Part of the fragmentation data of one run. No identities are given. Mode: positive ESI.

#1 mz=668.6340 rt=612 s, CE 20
59.050 473
117.091 257
339.289 644
340.293 598
341.295 405
368.324 463
369.298 430
369.332 385
397.329 298
409.332 613
423.347 286
535.473 368
563.503 302
633.574 1000

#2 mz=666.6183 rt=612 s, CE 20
59.050 121
117.091 90
175.133 44
265.253 34
293.284 34
339.289 1000
367.321 923
553.336 40
554.337 72
610.402 75
631.566 719

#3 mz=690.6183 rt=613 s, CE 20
57.035 182
59.050 1000
87.045 154
115.076 222
117.091 575
129.102 826
133.086 141
171.138 267
175.133 361
233.175 208
393.348 910
394.350 944
411.358 443
412.361 498

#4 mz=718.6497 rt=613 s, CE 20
57.034 235
59.050 1000
87.045 103
99.081 123
101.097 123
108.086 146
115.076 167
117.091 544
157.122 100
175.133 357
184.073 302
233.174 307
291.217 99
577.518 76

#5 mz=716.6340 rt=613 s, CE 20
59.050 916
87.045 154
89.060 201
101.060 1000
115.075 242
117.091 585
133.086 214
175.133 315
184.073 135
190.120 112
233.174 201
341.305 278
575.498 149
681.599 163

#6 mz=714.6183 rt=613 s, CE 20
59.050 828
101.060 461
115.076 354
117.091 498
157.124 207
175.134 323
413.308 346
441.329 254
441.510 214
525.475 232
551.503 289
570.304 208
646.545 1000
679.554 232

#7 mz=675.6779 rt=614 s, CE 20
57.034 140
59.050 1000
87.045 93
99.081 93
115.076 203
115.087 266
117.091 781
175.133 342
233.175 222
264.269 122
265.273 88
291.216 128
379.331 454
397.343 254

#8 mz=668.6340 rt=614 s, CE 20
59.050 414
117.091 268
339.289 506
340.293 645
341.296 379
367.320 254
368.325 518
369.296 259
369.338 464
397.331 248
409.331 453
423.347 297
535.472 322
633.573 1000

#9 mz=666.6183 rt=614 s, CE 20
59.050 94
117.091 66
175.133 31
265.252 38
293.284 40
339.289 1000
367.321 885
553.336 30
554.338 50
610.404 38
631.566 722

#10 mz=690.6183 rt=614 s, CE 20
57.034 187
59.050 1000
71.061 825
71.065 139
115.076 260
117.091 632
129.103 643
171.138 170
175.133 374
233.175 221
393.347 644
394.350 961
411.358 358
412.361 428

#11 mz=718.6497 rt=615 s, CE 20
57.034 203
59.050 1000
87.045 117
99.081 112
101.096 110
108.086 69
115.076 219
117.091 487
157.122 71
175.133 345
184.073 235
233.175 265
291.217 68
577.516 62

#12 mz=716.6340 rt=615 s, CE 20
57.034 85
59.050 750
89.060 204
101.060 1000
115.076 99
117.091 500
133.086 187
146.094 76
175.134 296
177.113 83
184.073 97
233.175 178
267.266 72
341.306 163

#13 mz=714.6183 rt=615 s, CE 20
57.034 384
59.050 1000
101.060 412
115.076 161
117.091 514
133.086 154
157.123 204
175.133 387
199.133 158
233.174 196
250.225 151
441.325 166
551.506 217
646.553 946

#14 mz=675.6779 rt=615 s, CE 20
57.034 105
59.050 1000
99.081 84
101.096 106
115.076 166
115.087 259
117.091 738
175.133 320
176.137 92
233.175 218
264.268 84
291.215 88
379.331 396
397.342 128

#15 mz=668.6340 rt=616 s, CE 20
59.050 310
339.290 429
340.293 680
341.294 337
367.320 260
368.324 622
369.329 383
397.331 261
409.331 339
423.346 214
535.471 210
549.492 198
563.504 204
633.572 1000

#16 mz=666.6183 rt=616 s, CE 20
59.050 77
117.091 55
265.253 33
293.283 40
339.289 1000
367.321 858
554.338 34
631.566 649

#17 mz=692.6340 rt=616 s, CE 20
59.050 1000
60.057 243
73.029 568
87.045 344
89.060 335
115.076 283
117.091 641
133.086 245
175.133 377
177.112 259
205.107 270
264.269 995
280.263 240
630.620 724

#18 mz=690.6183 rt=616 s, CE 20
57.034 172
59.050 1000
89.060 107
115.076 205
117.091 501
129.102 679
171.138 230
175.133 354
233.175 192
393.347 708
394.302 96
394.350 906
411.360 281
412.363 425

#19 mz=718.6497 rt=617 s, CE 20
57.034 192
59.050 1000
71.059 120
71.064 266
87.045 106
101.097 98
108.086 114
115.076 189
117.091 441
175.133 319
184.073 239
233.174 221
291.217 120
577.518 80

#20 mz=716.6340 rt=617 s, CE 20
59.050 888
87.044 107
89.060 159
99.080 80
101.060 1000
115.076 91
117.091 558
133.086 230
157.122 81
175.133 251
184.073 152
233.174 195
341.305 108
681.603 122

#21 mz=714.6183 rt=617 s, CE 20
57.034 244
59.050 1000
101.060 409
101.097 200
115.076 156
117.091 484
157.122 173
175.134 284
233.174 332
441.386 178
526.607 160
632.073 175
646.548 901
665.160 186

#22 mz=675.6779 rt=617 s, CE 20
57.034 122
59.050 1000
99.081 78
108.086 80
115.076 174
115.087 232
117.091 661
118.094 74
133.086 68
175.133 395
233.175 168
264.269 152
379.332 292
397.344 103

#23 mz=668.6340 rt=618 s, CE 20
59.050 290
117.091 185
339.289 491
340.293 646
341.296 314
367.319 250
368.324 522
369.329 336
395.315 293
397.331 258
409.332 209
423.347 282
549.491 234
633.573 1000

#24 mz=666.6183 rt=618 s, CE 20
59.050 74
117.091 60
265.251 32
293.284 43
339.289 1000
367.321 915
554.340 36
610.401 40
631.566 776

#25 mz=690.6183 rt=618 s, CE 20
57.034 183
59.050 1000
87.045 121
115.076 127
117.091 573
129.102 630
171.138 174
175.133 303
177.112 126
233.174 200
393.347 718
394.350 792
411.358 352
412.362 478

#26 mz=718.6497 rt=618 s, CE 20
57.034 173
59.050 1000
87.045 127
99.081 120
101.097 102
108.086 86
115.076 208
117.091 515
137.106 76
157.122 75
175.133 351
184.073 231
233.174 257
291.216 83

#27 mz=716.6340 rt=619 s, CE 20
57.034 93
59.050 761
71.060 463
71.064 529
71.067 173
87.045 99
89.060 112
101.060 1000
117.091 525
133.086 147
175.133 253
177.112 122
184.073 157
233.175 110

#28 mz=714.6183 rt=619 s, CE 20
57.035 196
59.050 1000
81.071 154
101.060 339
115.075 259
117.091 731
143.015 185
175.133 414
233.175 305
283.262 219
441.323 188
551.501 191
646.543 572
696.613 303

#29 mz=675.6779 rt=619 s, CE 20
57.034 124
59.050 1000
87.045 97
99.081 80
108.086 69
115.076 176
115.087 196
117.091 697
175.133 341
233.175 264
264.268 135
265.274 65
379.332 352
397.342 100

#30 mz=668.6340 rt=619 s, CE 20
59.050 448
117.091 216
199.133 219
339.288 351
340.293 511
341.295 324
367.322 225
368.324 480
369.330 297
395.316 380
397.335 318
423.345 264
549.489 300
633.573 1000

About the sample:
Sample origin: Homo sapiens
Acquired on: Thermo Q Exactive Plus Orbitrap
This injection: material: adipose tissue; clinical group: obese; depot location: Visceral
Data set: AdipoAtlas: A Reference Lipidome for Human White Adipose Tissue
